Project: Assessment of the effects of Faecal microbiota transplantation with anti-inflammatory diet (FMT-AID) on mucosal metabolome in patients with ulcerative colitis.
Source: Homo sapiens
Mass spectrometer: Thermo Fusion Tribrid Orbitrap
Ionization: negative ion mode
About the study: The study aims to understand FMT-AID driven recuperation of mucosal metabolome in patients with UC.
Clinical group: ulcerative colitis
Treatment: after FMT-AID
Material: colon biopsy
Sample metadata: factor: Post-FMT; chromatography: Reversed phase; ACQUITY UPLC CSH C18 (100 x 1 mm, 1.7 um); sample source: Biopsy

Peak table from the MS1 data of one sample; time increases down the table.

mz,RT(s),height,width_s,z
114.0243,74,4.4e4,19,-
160.0299,74,2.6e4,21,-
78.9187,74,1.8e4,42,-
210.9507,74,1.6e4,23,-
201.0170,74,1.4e4,12,-
188.8660,74,1.3e4,30,-
230.9442,74,1.2e4,25,-
279.8765,74,1.1e4,16,-
347.9109,74,1.0e4,12,-
277.8868,74,9.3e3,21,-
200.9218,74,8.3e3,11,-
125.8731,75,5.7e4,60,-
217.8834,75,4.1e4,21,-
211.8940,75,2.6e4,16,-
243.7554,75,1.3e4,25,-
198.9247,75,1.2e4,11,-
231.9677,75,1.2e4,9,-
171.8964,75,1.1e4,7,-
214.8898,75,8.1e3,9,-
208.9536,77,4.6e4,30,-
157.8628,77,4.2e4,35,-
325.0447,77,4.1e4,20,-
127.8701,77,3.6e4,60,-
366.0575,77,3.0e4,12,-
251.8631,77,2.2e4,25,-
241.7582,77,2.0e4,27,-
169.8994,77,1.8e4,19,-
164.8395,77,1.7e4,19,-
159.8600,77,1.7e4,39,-
249.8661,77,1.6e4,34,-
399.0812,77,1.6e4,18,-
280.0365,77,1.5e4,18,-
225.9152,77,1.4e4,23,-
214.8841,77,1.3e4,46,-
239.7605,77,1.0e4,12,-
359.8795,77,8.5e3,25,-
388.0832,77,8.0e3,9,-
89.0338,79,3.8e4,14,-
275.8897,79,2.7e4,28,-
453.1001,79,2.4e4,18,-
355.0551,79,2.3e4,12,-
212.8869,79,2.1e4,41,-
122.8941,79,1.9e4,41,-
260.9251,79,1.9e4,27,-
367.9273,79,1.8e4,18,-
435.0895,79,1.7e4,16,-
318.9967,79,1.6e4,27,-
248.9784,79,1.6e4,21,-
443.1075,79,1.5e4,23,-
341.7934,79,1.3e4,21,-
369.9243,79,9.2e3,14,-
377.0840,81,3.7e4,16,-
91.0131,81,2.6e4,46,-
385.0698,81,2.2e4,11,-
197.8386,81,1.9e4,30,-
208.8670,81,1.7e4,35,-
279.0480,81,1.5e4,9,-
195.8414,81,1.5e4,27,-
199.8102,81,1.5e4,34,-
224.8428,81,1.2e4,25,-
80.9761,81,9.7e3,9,-
170.0458,81,9.0e3,20,-
279.0912,81,8.8e3,11,-
105.0192,83,9.4e4,18,-
96.9713,83,3.7e4,12,-
270.8674,83,1.3e4,23,-
287.0523,83,9.2e3,20,-
216.9191,84,2.5e4,32,-
383.8090,84,1.3e4,11,-
434.8645,84,1.3e4,11,-
161.9136,84,1.2e4,23,-
316.8539,84,1.2e4,23,-
218.8959,84,1.1e4,30,-
172.9857,84,1.1e4,11,-
403.7938,84,1.0e4,14,-
336.8876,86,3.0e4,18,-
231.8634,86,2.9e4,27,-
460.9982,86,1.7e4,16,-
126.9049,86,1.6e4,39,-
259.0304,86,1.4e4,12,-
233.8605,86,1.3e4,14,-
316.7073,86,1.2e4,23,-
284.8426,86,1.1e4,23,-
341.0304,88,5.1e4,20,-
216.8988,88,3.8e4,37,-
503.0925,88,3.3e4,21,-
439.0164,88,2.9e4,16,-
274.8874,88,2.7e4,28,-
281.0434,88,2.3e4,20,-
398.9980,88,2.0e4,18,-
426.0356,88,1.7e4,35,-
314.8963,88,1.4e4,23,-
278.8992,88,1.4e4,28,-
96.9719,88,1.4e4,14,-
279.0483,88,1.2e4,9,-
159.9391,88,1.1e4,16,-
152.9863,88,8.6e3,9,-
306.0582,90,6.9e4,14,-
360.9983,90,3.8e4,21,-
181.9472,90,2.0e4,21,-
